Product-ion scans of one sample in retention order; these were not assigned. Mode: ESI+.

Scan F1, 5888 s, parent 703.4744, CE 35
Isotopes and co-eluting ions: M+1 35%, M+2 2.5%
MZ: 686.5778 685.5751 604.4911 603.5674 590.3549 589.4523 545.3710 410.4985 409.4682 391.3273 373.2482 353.3330 335.2982 317.2817
Height: 416 477 315 999 263 384 380 240 521 536 280 440 390 434

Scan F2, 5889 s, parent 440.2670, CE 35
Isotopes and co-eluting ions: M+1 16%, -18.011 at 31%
MZ: 425.3234 423.2819 422.1046 413.0042 390.8684 373.4212 357.0386 353.1935 339.0796 311.3322 295.0635 277.2595 211.1545 207.2095
Height: 77 100 999 68 77 43 79 124 57 55 87 80 46 44

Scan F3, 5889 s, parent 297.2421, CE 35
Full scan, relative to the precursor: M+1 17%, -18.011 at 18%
MZ: 279.1518 261.1115 255.2698 253.1629 251.1548 239.1635 211.1100 209.2539 197.0632 183.0294 139.1249
Height: 999 27 34 41 41 267 38 23 197 23 42

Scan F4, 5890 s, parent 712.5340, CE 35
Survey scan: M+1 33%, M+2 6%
MZ: 694.5219 677.4428 663.4171 659.3751 645.3434 627.5377 563.4007 547.4936 546.5146 545.5163 544.2676 527.4942 505.4050 351.3284
Height: 56 73 137 87 483 290 166 62 57 999 57 92 282 63

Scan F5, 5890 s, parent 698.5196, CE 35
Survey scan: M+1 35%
MZ: 665.1292 638.9542 610.6940 602.1856 595.1639 582.3254 556.4141 545.1739 535.0410 527.0367 486.4101 440.0789 271.0581
Height: 999 455 164 629 226 208 245 484 292 232 816 387 299

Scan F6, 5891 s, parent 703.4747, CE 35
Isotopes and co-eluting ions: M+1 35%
MZ: 686.5302 654.2855 604.6290 603.5810 590.5856 564.2781 545.3672 459.4403 410.3891 409.3860 391.2054 354.3257 353.3608 337.1862
Height: 340 237 999 818 188 119 379 129 125 978 190 196 450 156

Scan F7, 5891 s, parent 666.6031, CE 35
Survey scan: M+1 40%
MZ: 654.8474 649.7852 648.4532 630.3211 615.4454 610.2743 607.9530 591.5189 554.4317 517.6539 472.2447 463.1671 262.2159 193.0831
Height: 367 308 999 312 246 808 279 307 280 494 283 559 280 250

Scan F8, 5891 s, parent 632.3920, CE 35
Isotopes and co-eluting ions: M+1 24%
MZ: 614.3550 491.4125
Height: 999 283

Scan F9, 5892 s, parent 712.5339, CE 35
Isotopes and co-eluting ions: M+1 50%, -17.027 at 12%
MZ: 694.2418 677.0717 659.4335 645.5565 627.4570 563.3483 547.3954 545.5176 532.6132 527.4385 523.2868 505.5303 351.4354 227.1564
Height: 93 54 131 273 217 190 93 999 52 172 200 213 98 100

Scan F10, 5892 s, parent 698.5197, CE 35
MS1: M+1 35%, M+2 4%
MZ: 681.4548 663.2717 629.4005 560.3797 545.6614 527.4504 471.1415 457.0844 439.3649 419.2887 415.0452 333.2856 321.2875 241.0510
Height: 999 500 452 410 409 783 424 735 355 369 352 719 538 379

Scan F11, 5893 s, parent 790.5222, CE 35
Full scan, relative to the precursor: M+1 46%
MZ: 773.4727 772.3371 755.4639 754.5289 737.2745 673.4636 672.7092 655.4476 654.4857 633.2507 632.4308 631.6443 615.6255 614.6465
Height: 999 318 463 333 74 242 136 578 108 119 189 113 49 85

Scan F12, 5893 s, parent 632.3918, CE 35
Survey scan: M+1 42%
MZ: 614.4183 491.4396
Height: 999 296

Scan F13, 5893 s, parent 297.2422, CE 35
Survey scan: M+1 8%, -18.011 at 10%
MZ: 279.1658 261.2431 255.2260 253.2363 243.1107 239.1516 237.2662 211.1781 197.0587 139.0074
Height: 999 28 25 38 29 216 27 42 166 55

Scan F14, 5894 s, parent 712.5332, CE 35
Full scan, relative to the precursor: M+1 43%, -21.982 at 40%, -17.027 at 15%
MZ: 677.8335 645.6236 644.2971 627.5906 626.7293 609.3448 563.3895 545.4368 537.3329 526.5025 523.1586 505.3731 351.3038 272.8286
Height: 111 271 112 436 133 258 164 999 129 179 144 321 109 112

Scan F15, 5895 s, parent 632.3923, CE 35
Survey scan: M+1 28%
MZ: 614.5384 613.8687 597.1048 491.4228
Height: 999 107 24 237

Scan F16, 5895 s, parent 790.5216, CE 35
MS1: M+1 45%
MZ: 773.2597 755.5120 754.2742 737.5270 730.3047 719.6542 673.3489 672.1600 655.5750 650.4915 633.5611 632.2536 532.3138 453.4161
Height: 979 999 46 42 58 62 73 111 187 51 269 82 109 47

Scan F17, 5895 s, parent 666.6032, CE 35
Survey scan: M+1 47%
MZ: 648.4255 613.2398 567.6824 468.0944
Height: 999 521 387 276

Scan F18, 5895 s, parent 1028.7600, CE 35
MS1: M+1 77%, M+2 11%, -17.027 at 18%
MZ: 941.1326 914.6404 901.6355 717.5518 716.8656 715.6914 702.6462 701.6571 700.7705 699.5853 698.5093 693.5260 615.5715 604.6548
Height: 527 223 528 342 488 205 593 999 181 310 661 302 184 227

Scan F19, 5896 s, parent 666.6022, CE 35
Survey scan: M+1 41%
MZ: 649.4308 648.4586 647.8128 623.4381 615.3024 610.4118 609.6459 554.3615 553.5378 548.2144 533.6467 513.0024 503.4532 286.8010
Height: 182 143 658 140 143 326 207 211 268 172 200 999 284 178

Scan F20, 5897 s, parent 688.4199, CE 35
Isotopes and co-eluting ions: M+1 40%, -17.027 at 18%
MZ: 671.2066 669.5143 567.2831 527.3868 463.2530
Height: 999 30 737 28 79

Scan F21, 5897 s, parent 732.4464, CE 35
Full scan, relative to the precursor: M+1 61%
MZ: 715.2008 714.5500 713.3394 611.1765 592.5861 507.1586 476.9423 309.0347 295.2615
Height: 894 116 28 999 26 51 39 26 22

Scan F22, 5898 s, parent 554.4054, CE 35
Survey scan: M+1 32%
MZ: 537.4188 523.0637 509.4648 505.4498 391.3085 258.8843
Height: 64 190 35 999 24 48

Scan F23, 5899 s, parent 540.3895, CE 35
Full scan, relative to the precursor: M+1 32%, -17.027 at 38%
MZ: 522.9045 521.1161 509.1797 508.3105 505.3634 498.8887 491.4274 477.5851 468.4007 381.4088 375.2583 369.3787 327.3130 292.9102
Height: 999 71 100 41 705 55 155 97 49 51 51 82 41 40

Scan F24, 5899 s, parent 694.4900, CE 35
MZ: 676.4257 663.3358 607.3452
Height: 65 999 79

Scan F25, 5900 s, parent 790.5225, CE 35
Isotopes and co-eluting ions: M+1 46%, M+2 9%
MZ: 773.2984 755.4628 754.2991 737.0372 729.3644 673.4832 672.2463 655.4286 654.5788 633.5913 632.5805 615.5668 592.4247 373.9387
Height: 999 326 249 97 115 161 98 357 154 223 264 114 91 131

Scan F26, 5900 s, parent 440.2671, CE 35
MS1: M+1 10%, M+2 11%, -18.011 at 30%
MZ: 423.2267 422.3134 421.1679 408.1407 405.1570 403.4893 384.2388 382.3161 357.2881 355.0893 353.2628 339.1278 163.1439 132.9774
Height: 69 999 280 81 66 55 197 59 84 61 89 151 65 69

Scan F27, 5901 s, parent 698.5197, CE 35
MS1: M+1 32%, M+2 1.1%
MZ: 681.5739 680.5734 667.1702 645.4842 599.4907 583.5860 547.6672 545.1470 507.4330 505.5373 494.5358 427.1501 423.4340 389.3613
Height: 143 135 140 251 195 453 291 179 203 999 208 285 419 175

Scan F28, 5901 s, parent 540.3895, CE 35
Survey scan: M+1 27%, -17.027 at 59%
MZ: 523.4713 522.7559 509.4196 508.7792 505.2972 495.1216 477.2330 443.1486 417.3190 407.0727 368.4337 356.3425 324.3988 267.0828
Height: 465 999 176 387 566 123 140 53 53 45 88 147 45 157

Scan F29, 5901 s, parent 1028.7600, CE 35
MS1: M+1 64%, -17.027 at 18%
MZ: 983.7329 945.9319 941.8945 902.9066 810.3809 731.6335 718.6994 717.8909 704.9093 702.5945 684.8375 681.7136 628.4982 409.4166
Height: 306 371 395 697 328 590 445 326 372 999 560 422 553 259

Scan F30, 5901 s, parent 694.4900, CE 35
MZ: 676.2320 663.4107 659.3311 607.3846
Height: 44 999 26 46

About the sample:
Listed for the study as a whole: food metagenome, blank sample
Acquired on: LTQ-FT (Thermo Fisher Scientific)
Sample: organism: food metagenome; food: Tofu
Project: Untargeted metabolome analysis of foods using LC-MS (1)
